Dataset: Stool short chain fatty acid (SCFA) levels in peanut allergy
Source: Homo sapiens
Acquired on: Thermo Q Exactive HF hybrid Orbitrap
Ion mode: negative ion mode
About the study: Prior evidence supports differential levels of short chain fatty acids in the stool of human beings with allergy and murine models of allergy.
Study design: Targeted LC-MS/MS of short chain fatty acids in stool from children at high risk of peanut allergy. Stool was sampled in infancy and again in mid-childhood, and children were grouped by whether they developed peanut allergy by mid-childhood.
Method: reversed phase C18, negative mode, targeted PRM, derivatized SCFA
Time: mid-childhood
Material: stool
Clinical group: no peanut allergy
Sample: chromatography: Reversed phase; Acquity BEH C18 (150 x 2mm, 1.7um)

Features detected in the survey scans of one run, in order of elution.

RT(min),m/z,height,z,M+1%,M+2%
4.10,178.9773,3.0e4,-,-,-
4.10,311.8524,2.2e4,-,-,-
4.10,235.8633,1.7e4,-,-,-
4.10,172.9575,1.6e4,-,-,-
4.10,200.8806,1.5e4,-,-,-
4.10,191.8675,1.3e4,-,-,-
4.10,198.8946,1.1e4,-,-,-
4.10,154.8680,1.0e4,-,-,-
4.10,186.9337,9.6e3,-,-,-
4.11,171.9312,2.8e4,-,-,-
4.11,157.9306,1.2e4,-,-,-
4.11,242.8876,9.2e3,-,-,-
4.11,324.8829,8.7e3,-,-,-
4.11,227.9669,8.2e3,-,-,-
4.11,182.0567,6.8e3,-,-,-
4.11,264.8597,2.4e4,-,-,-
4.11,198.8851,2.3e4,-,-,-
4.11,186.8923,1.6e4,-,-,-
4.11,340.8602,1.3e4,-,-,-
4.11,332.8475,1.1e4,-,-,-
4.12,322.8873,2.2e4,-,-,-
4.12,330.8999,1.8e4,-,-,-
4.12,307.8911,1.7e4,-,-,-
4.12,252.8840,1.4e4,-,-,-
4.12,236.8577,9.8e3,-,-,-
4.12,161.9251,9.3e3,-,-,-
4.12,161.9023,2.1e4,-,-,-
4.12,213.8874,1.9e4,-,-,-
4.12,193.8153,1.8e4,-,-,-
4.12,216.8719,1.6e4,-,-,-
4.12,379.8216,1.4e4,-,-,-
4.12,237.8976,1.4e4,-,-,-
4.12,256.8224,1.2e4,-,-,-
4.12,160.9172,8.9e3,-,-,-
4.12,175.9413,8.9e3,-,-,-
4.12,311.8755,8.9e3,-,-,-
4.12,248.9222,7.4e3,-,-,-
4.12,202.9288,6.4e3,-,-,-
4.13,211.8307,3.0e4,-,-,-
4.13,264.9098,1.4e4,-,-,-
4.13,355.8627,2.6e4,-,-,-
4.13,175.9241,1.9e4,-,-,-
4.13,161.9130,1.8e4,-,-,-
4.13,255.8580,1.7e4,-,-,-
4.13,265.8869,1.4e4,-,-,-
4.13,266.8733,1.3e4,-,-,-
4.13,175.8868,1.2e4,-,-,-
4.13,175.9299,1.1e4,-,-,-
4.13,387.8347,1.1e4,-,-,-
4.13,416.8477,9.9e3,-,-,-
4.13,176.9516,9.0e3,-,-,-
4.13,240.8710,8.6e3,-,-,-
4.13,254.8805,8.6e3,-,-,-
4.13,265.9512,6.5e3,-,-,-
4.14,251.8225,2.8e4,-,-,-
4.14,190.9469,1.5e4,-,-,-
4.14,259.8975,9.4e3,-,-,-
4.14,163.0227,7.9e3,-,-,-
4.14,311.8340,2.8e4,-,-,-
4.14,343.8677,2.4e4,-,-,-
4.14,230.9090,1.5e4,-,-,-
4.14,253.8272,1.3e4,-,-,-
4.14,242.8749,1.3e4,-,-,-
4.14,208.8400,1.3e4,-,-,-
4.14,266.8551,1.2e4,-,-,-
4.14,379.8401,1.0e4,-,-,-
4.14,253.8197,9.0e3,-,-,-
4.14,176.8837,2.9e4,-,-,-
4.14,235.9900,2.1e4,-,-,-
4.14,262.8927,8.7e3,-,-,-
4.14,273.8851,8.5e3,-,-,-
4.14,181.8995,7.7e3,-,-,-
4.14,200.9331,7.2e3,-,-,-
4.15,218.8539,3.0e4,-,-,-
4.15,262.8516,2.6e4,-,-,-
4.15,314.8746,1.3e4,-,-,-
4.15,214.8593,1.0e4,-,-,-
4.15,316.8494,9.7e3,-,-,-
4.15,323.8732,9.3e3,-,-,-
4.15,301.8052,9.3e3,-,-,-
4.15,291.8751,9.0e3,-,-,-
4.15,177.9405,8.8e3,-,-,-
4.15,355.8942,8.3e3,-,-,-
4.15,264.8897,6.7e3,-,-,-
4.15,272.9215,1.1e4,-,-,-
4.15,283.9298,9.5e3,-,-,-
4.15,445.8324,8.4e3,-,-,-
4.16,378.7793,1.3e4,-,-,-
4.16,183.9128,1.1e4,-,-,-
4.16,375.8786,1.4e4,-,-,-
4.16,228.9088,1.0e4,-,-,-
4.16,156.9869,8.0e3,-,-,-
4.16,358.8109,7.5e3,-,-,-
4.16,205.0293,7.3e3,-,-,-
4.16,332.9329,6.0e3,-,-,-
4.17,216.8689,1.6e4,-,-,-
4.17,181.8386,1.4e4,-,-,-
4.17,223.8482,1.3e4,-,-,-
4.17,181.9315,1.0e4,-,-,-
4.17,171.0270,8.6e3,-,-,-
4.17,160.9169,7.9e3,-,-,-
4.17,196.0725,6.0e3,-,-,-
4.17,223.9024,2.6e4,-,-,-
4.18,357.8581,1.4e4,-,-,-
4.18,333.8988,1.1e4,-,-,-
4.18,410.8133,1.1e4,-,-,-
4.18,191.0193,9.7e3,-,-,-
4.18,323.9012,8.9e3,-,-,-
4.18,225.8462,8.8e3,-,-,-
4.18,173.0226,7.6e3,-,-,-
4.18,343.8942,7.2e3,-,-,-
4.18,287.9132,6.8e3,-,-,-
4.18,205.8920,6.8e3,-,-,-
4.18,201.8019,2.9e4,-,-,-
4.18,377.8445,2.0e4,-,-,-
4.18,218.8689,1.0e4,-,-,-
4.18,397.8267,9.3e3,-,-,-
4.18,306.8596,8.7e3,-,-,-
4.18,291.8751,8.2e3,-,-,-
4.18,278.8537,8.1e3,-,-,-
4.18,188.9073,7.8e3,-,-,-
4.18,174.9966,7.4e3,-,-,-
4.18,214.8924,7.0e3,-,-,-
4.18,263.8497,6.9e3,-,-,-
4.18,207.8897,6.6e3,-,-,-
4.19,314.8512,1.8e4,-,-,-
4.19,160.9170,1.1e4,-,-,-
4.19,185.8779,8.7e3,-,-,-
4.19,268.8689,8.1e3,-,-,-
4.19,211.9081,6.7e3,-,-,-
4.19,269.9264,1.2e4,-,-,-
4.19,218.8660,1.0e4,-,-,-
4.19,162.9329,7.2e3,-,-,-
4.19,226.9008,1.6e4,-,-,-
4.19,456.1271,1.3e4,-,-,-
4.19,215.9048,1.3e4,-,-,-
4.19,266.9243,8.3e3,-,-,-
4.19,211.9925,6.4e3,-,-,-
4.20,350.8590,2.4e4,-,-,-
4.20,173.9441,1.5e4,-,-,-
4.20,327.8600,9.4e3,-,-,-
4.20,239.1231,8.3e3,-,-,-
4.20,209.9293,8.2e3,-,-,-
4.20,237.8978,1.2e4,-,-,-
4.20,216.9189,9.3e3,-,-,-
4.20,161.9251,7.9e3,-,-,-
4.20,240.8710,7.9e3,-,-,-
4.20,390.8752,6.7e3,-,-,-
4.21,287.9064,2.3e4,-,-,-
4.21,259.8564,2.1e4,-,-,-
4.21,321.9041,1.9e4,-,-,-
4.21,179.8919,1.4e4,-,-,-
4.21,194.9269,9.9e3,-,-,-
4.21,211.9144,9.6e3,-,-,-
4.21,344.8225,9.3e3,-,-,-
4.21,237.9078,8.9e3,-,-,-
4.21,210.9403,7.0e3,-,-,-
4.22,235.9903,2.3e4,-,-,-
4.22,243.9265,1.2e4,-,-,-
4.22,359.8534,9.5e3,-,-,-
4.22,175.9682,8.3e3,-,-,-
4.22,234.9295,8.2e3,-,-,-
4.22,310.8878,7.0e3,-,-,-
4.22,276.8800,6.5e3,-,-,-
4.22,356.8313,3.0e4,-,-,-
4.22,259.8827,9.4e3,-,-,-
4.22,353.8568,9.1e3,-,-,-
4.22,203.8794,8.7e3,-,-,-
4.23,163.9407,2.1e4,-,-,-
4.23,291.8842,1.8e4,-,-,-
4.23,403.8792,1.5e4,-,-,-
4.23,321.9121,1.0e4,-,-,-
4.23,171.0070,9.7e3,-,-,-
4.23,358.8109,6.8e3,-,-,-
4.23,297.8465,6.2e3,-,-,-
4.23,191.1075,6.2e3,-,-,-
4.23,155.9308,1.3e4,-,-,-
4.23,433.8723,1.3e4,-,-,-
4.23,301.9348,9.7e3,-,-,-
4.23,345.8649,8.2e3,-,-,-
4.23,200.9193,8.1e3,-,-,-
4.23,185.0064,6.7e3,-,-,-
4.23,301.8052,6.6e3,-,-,-
4.24,294.9863,1.1e4,-,-,-
4.24,261.9202,8.2e3,-,-,-
4.24,154.0139,8.0e3,-,-,-
4.24,268.8689,7.5e3,-,-,-
4.24,150.8888,7.2e3,-,-,-
4.24,276.9226,7.1e3,-,-,-
4.24,222.9157,6.9e3,-,-,-
4.24,399.9206,1.5e4,-,-,-
4.24,191.0193,1.0e4,-,-,-
4.25,307.8754,2.6e4,-,-,-
4.25,263.1155,2.3e4,-,-,-
4.25,227.9668,8.7e3,-,-,-
4.25,174.9147,7.5e3,-,-,-
4.25,230.9139,6.6e3,-,-,-
4.25,283.9137,2.7e4,-,-,-
4.25,319.1166,1.3e4,-,-,-
4.25,235.9625,1.1e4,-,-,-
4.25,330.8393,7.2e3,-,-,-
4.25,172.8708,7.2e3,-,-,-
4.25,288.9370,6.3e3,-,-,-
4.25,306.9099,5.5e3,-,-,-
4.26,406.2581,1.3e4,-,-,-
4.26,227.9129,1.0e4,-,-,-
4.26,210.8341,8.7e3,-,-,-
4.26,366.8704,8.6e3,-,-,-
4.26,222.9836,5.7e3,-,-,-
4.26,235.8618,2.4e4,-,-,-
4.26,282.9541,2.2e4,-,-,-
4.26,339.9088,1.9e4,-,-,-
4.26,392.8471,1.2e4,-,-,-
4.26,273.9238,1.1e4,-,-,-
4.26,152.9778,7.5e3,-,-,-
4.26,205.7874,6.8e3,-,-,-
4.26,225.0619,6.4e3,-,-,-
4.27,223.9022,2.5e4,-,-,-
4.27,286.9128,1.4e4,-,-,-
4.27,247.8850,9.0e3,-,-,-
4.27,248.9002,8.3e3,-,-,-
4.27,218.8689,8.0e3,-,-,-
4.27,187.0067,5.9e3,-,-,-
4.27,300.9197,5.8e3,-,-,-
4.27,324.8828,9.4e3,-,-,-
4.27,256.8899,9.1e3,-,-,-
4.27,212.9790,7.4e3,-,-,-
4.28,320.9043,8.3e3,-,-,-
4.28,171.0269,8.3e3,-,-,-
4.28,209.9293,7.8e3,-,-,-
4.28,351.9014,6.1e3,-,-,-
4.28,187.0973,6.4e3,-,-,-
4.28,163.0239,5.5e3,-,-,-
4.29,291.8656,2.2e4,-,-,-
4.29,183.9128,6.8e3,-,-,-
4.29,214.8593,5.8e3,-,-,-
4.30,223.9023,2.8e4,-,-,-
4.30,283.9298,9.6e3,-,-,-
4.30,198.9222,8.6e3,-,-,-
4.30,196.0725,7.3e3,-,-,-
4.30,394.8915,7.3e3,-,-,-
4.30,194.9463,6.7e3,-,-,-
4.30,273.8851,6.5e3,-,-,-
4.30,379.8402,5.8e3,-,-,-
4.30,309.8800,2.0e4,-,-,-
4.30,320.8915,1.2e4,-,-,-
4.30,319.8102,1.2e4,-,-,-
4.30,197.0429,1.1e4,-,-,-
4.30,228.9087,1.0e4,-,-,-
4.30,223.9181,1.0e4,-,-,-
4.30,311.8755,6.7e3,-,-,-
4.30,255.8822,6.6e3,-,-,-
4.30,225.8461,6.2e3,-,-,-
4.30,234.9344,1.2e4,-,-,-
4.30,277.9371,6.6e3,-,-,-
4.31,191.0195,1.3e4,-,-,-
4.31,160.9172,8.7e3,-,-,-
4.31,342.8440,7.2e3,-,-,-
4.31,301.8051,6.4e3,-,-,-
4.31,297.8465,5.9e3,-,-,-
4.31,207.9841,1.5e4,-,-,-
4.31,420.8604,1.1e4,-,-,-
4.31,174.9967,8.4e3,-,-,-
4.31,150.8888,7.0e3,-,-,-
4.31,416.8476,6.7e3,-,-,-
4.31,185.0816,6.5e3,-,-,-
4.32,281.0897,2.2e4,-,-,-
4.32,194.8554,1.1e4,-,-,-
4.32,267.9533,9.3e3,-,-,-
4.32,220.9501,7.7e3,-,-,-
4.32,162.9330,6.8e3,-,-,-
4.32,199.9361,6.3e3,-,-,-
4.32,328.0793,7.6e3,-,-,-
4.33,283.9546,9.1e3,-,-,-
4.33,261.8801,9.0e3,-,-,-
4.33,153.9326,2.7e4,-,-,-
4.33,172.0278,1.2e4,-,-,-
4.33,358.8204,1.2e4,-,-,-
4.33,253.8196,1.0e4,-,-,-
4.33,287.9131,9.4e3,-,-,-
4.33,175.9413,9.4e3,-,-,-
4.33,298.9406,9.3e3,-,-,-
4.33,259.9342,8.5e3,-,-,-
4.33,387.8346,6.8e3,-,-,-
4.33,155.8734,6.4e3,-,-,-
4.34,292.9094,1.2e4,-,-,-
4.34,359.8719,8.7e3,-,-,-
4.34,245.1608,6.4e3,-,-,-
4.34,240.8709,8.0e3,-,-,-
4.34,297.9011,7.9e3,-,-,-
4.34,209.9293,7.6e3,-,-,-
4.34,185.8779,7.3e3,-,-,-
4.34,157.9306,6.7e3,-,-,-
4.35,337.8896,1.1e4,-,-,-
4.35,363.8700,9.2e3,-,-,-
4.35,188.9072,9.2e3,-,-,-
4.35,266.8511,6.7e3,-,-,-
4.35,163.0395,6.5e3,-,-,-
4.35,211.9143,6.5e3,-,-,-
4.35,182.9769,6.3e3,-,-,-
4.35,255.9513,5.5e3,-,-,-
4.35,267.9092,2.2e4,-,-,-
4.35,424.8191,1.7e4,-,-,-
4.35,321.9431,1.3e4,-,-,-
4.35,278.8537,8.0e3,-,-,-
4.35,181.9468,7.9e3,-,-,-
4.35,214.8593,7.5e3,-,-,-
4.35,205.8921,6.5e3,-,-,-
4.35,185.0816,6.1e3,-,-,-
4.35,207.8897,6.0e3,-,-,-
4.36,293.8854,3.0e4,-,-,-
4.36,235.9902,2.4e4,-,-,-
4.36,207.9843,1.5e4,-,-,-
4.36,194.9269,1.1e4,-,-,-
4.36,269.9822,5.5e3,-,-,-
4.36,317.9457,1.2e4,-,-,-
4.36,198.9220,8.8e3,-,-,-
4.36,185.0063,7.1e3,-,-,-
4.36,173.9959,7.1e3,-,-,-
4.36,225.8462,7.0e3,-,-,-
4.36,252.9970,6.2e3,-,-,-
4.36,219.9312,1.3e4,-,-,-
4.36,191.0195,1.2e4,-,-,-
4.36,156.9869,9.1e3,-,-,-
4.36,184.0247,8.4e3,-,-,-
4.36,194.9328,8.2e3,-,-,-
4.36,203.8794,7.9e3,-,-,-
4.36,174.8283,7.4e3,-,-,-
4.37,211.9924,7.0e3,-,-,-
4.37,228.9030,7.0e3,-,-,-
4.37,272.0795,1.2e4,-,-,-
4.37,291.8751,9.2e3,-,-,-
4.37,182.9769,7.1e3,-,-,-
4.37,297.9011,6.9e3,-,-,-
4.37,205.7874,6.1e3,-,-,-
4.37,259.9099,6.0e3,-,-,-
4.37,307.9169,5.8e3,-,-,-
4.38,342.8254,2.4e4,-,-,-
4.38,199.0470,1.0e4,-,-,-
4.38,198.8946,8.6e3,-,-,-
4.38,200.9330,7.8e3,-,-,-
4.38,259.8975,7.7e3,-,-,-
4.38,324.8828,7.6e3,-,-,-
4.38,306.8596,7.3e3,-,-,-
4.38,372.9044,6.4e3,-,-,-
4.38,308.9986,6.3e3,-,-,-
4.38,286.9087,2.5e4,-,-,-
4.38,259.8827,9.8e3,-,-,-
4.39,207.8791,1.2e4,-,-,-
4.39,222.9063,8.9e3,-,-,-
4.39,345.8648,8.6e3,-,-,-
4.39,227.9015,7.1e3,-,-,-
4.39,210.9403,6.3e3,-,-,-
4.39,187.0067,7.9e3,-,-,-
4.39,182.0567,7.5e3,-,-,-
4.40,261.8801,7.9e3,-,-,-
4.40,359.8533,7.8e3,-,-,-
4.40,162.9330,7.4e3,-,-,-
4.41,285.1713,1.8e4,-,-,-
4.41,186.9336,9.3e3,-,-,-
4.41,261.9201,7.5e3,-,-,-
4.41,276.8799,5.7e3,-,-,-
4.41,358.8109,7.8e3,-,-,-
4.41,216.9094,6.3e3,-,-,-
4.41,393.8504,5.6e3,-,-,-
4.41,194.9463,5.6e3,-,-,-
4.42,235.9906,2.4e4,-,-,-
4.42,222.9836,7.6e3,-,-,-
4.42,256.8900,6.8e3,-,-,-
4.42,255.9514,5.6e3,-,-,-
4.42,212.9107,1.2e4,-,-,-
4.42,157.9305,7.0e3,-,-,-
4.42,210.8341,6.6e3,-,-,-
4.42,200.8898,6.6e3,-,-,-
4.43,282.9502,2.8e4,-,-,-
4.43,199.9361,7.5e3,-,-,-
4.43,355.8561,5.9e3,-,-,-
4.43,305.9184,9.8e3,-,-,-
4.43,362.9417,6.8e3,-,-,-
4.43,268.8688,6.4e3,-,-,-
4.43,255.8821,7.5e3,-,-,-
4.43,350.1477,6.9e3,-,-,-
4.43,312.0845,6.6e3,-,-,-
4.43,228.9942,6.5e3,-,-,-
4.43,220.8490,6.3e3,-,-,-
4.44,279.9552,3.0e4,-,-,-
4.44,304.9178,1.6e4,-,-,-
4.44,276.9225,9.2e3,-,-,-
4.44,196.0725,7.5e3,-,-,-
4.44,177.9405,7.2e3,-,-,-
4.44,308.8906,6.9e3,-,-,-
4.44,167.0205,6.1e3,-,-,-
4.44,332.8474,5.8e3,-,-,-
4.44,330.8394,5.6e3,-,-,-
4.44,248.9002,8.6e3,-,-,-
4.44,327.8599,7.3e3,-,-,-
4.44,202.9182,5.7e3,-,-,-
4.44,269.9821,5.6e3,-,-,-
4.45,416.8477,8.2e3,-,-,-
4.45,355.8942,8.0e3,-,-,-
